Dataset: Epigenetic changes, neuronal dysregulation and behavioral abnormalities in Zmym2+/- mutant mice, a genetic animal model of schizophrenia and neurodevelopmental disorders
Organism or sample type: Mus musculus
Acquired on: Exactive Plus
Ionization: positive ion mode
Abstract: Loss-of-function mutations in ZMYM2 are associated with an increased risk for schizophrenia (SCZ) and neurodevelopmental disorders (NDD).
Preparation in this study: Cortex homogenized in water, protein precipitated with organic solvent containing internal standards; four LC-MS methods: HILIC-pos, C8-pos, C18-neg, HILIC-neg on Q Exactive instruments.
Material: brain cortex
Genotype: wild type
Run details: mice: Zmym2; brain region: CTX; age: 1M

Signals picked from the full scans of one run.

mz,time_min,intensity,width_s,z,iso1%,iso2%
542.442,5.38,1.9e5,6,-,-,-
527.251,5.38,1.4e5,1,-,-,-
500.215,5.38,1.3e5,3,-,-,-
376.342,5.38,1.2e5,2,-,-,-
524.549,5.38,1.1e5,33,-,-,-
355.284,5.39,3.3e5,2,-,-,-
497.240,5.39,2.3e5,5,-,-,-
432.227,5.39,2.0e5,5,-,-,-
554.443,5.39,1.7e5,13,-,-,-
500.395,5.39,1.6e5,6,-,-,-
463.341,5.39,1.4e5,3,-,-,-
634.453,5.39,1.3e5,3,-,-,-
672.527,5.39,1.2e5,3,-,-,-
624.484,5.39,1.0e5,3,-,-,-
341.306,5.39,3.8e5,4,-,-,-
523.222,5.39,2.4e5,6,-,-,-
502.374,5.39,1.8e5,22,-,-,-
329.269,5.39,1.3e5,2,-,-,-
682.527,5.39,9.9e4,5,-,-,-
355.321,5.39,5.4e5,3,-,-,-
484.400,5.39,3.0e5,5,-,-,-
365.305,5.39,1.8e5,3,-,-,-
302.306,5.39,1.5e5,34,-,-,-
517.205,5.39,1.2e5,3,-,-,-
456.369,5.39,1.1e5,2,-,-,-
431.280,5.39,1.0e5,9,-,-,-
526.412,5.39,9.7e4,2,-,-,-
284.331,5.39,9.3e4,2,-,-,-
379.263,5.40,1.5e5,5,-,-,-
272.295,5.40,1.1e5,34,-,-,-
269.211,5.40,1.1e5,2,-,-,-
565.228,5.40,8.6e4,1,-,-,-
400.343,5.40,1.8e5,4,-,-,-
372.348,5.40,1.7e5,3,-,-,-
476.359,5.40,1.7e5,3,-,-,-
541.451,5.40,1.4e5,3,-,-,-
454.390,5.40,1.2e5,3,-,-,-
351.290,5.40,1.1e5,1,-,-,-
435.309,5.40,1.1e5,5,-,-,-
710.559,5.40,9.6e4,3,-,-,-
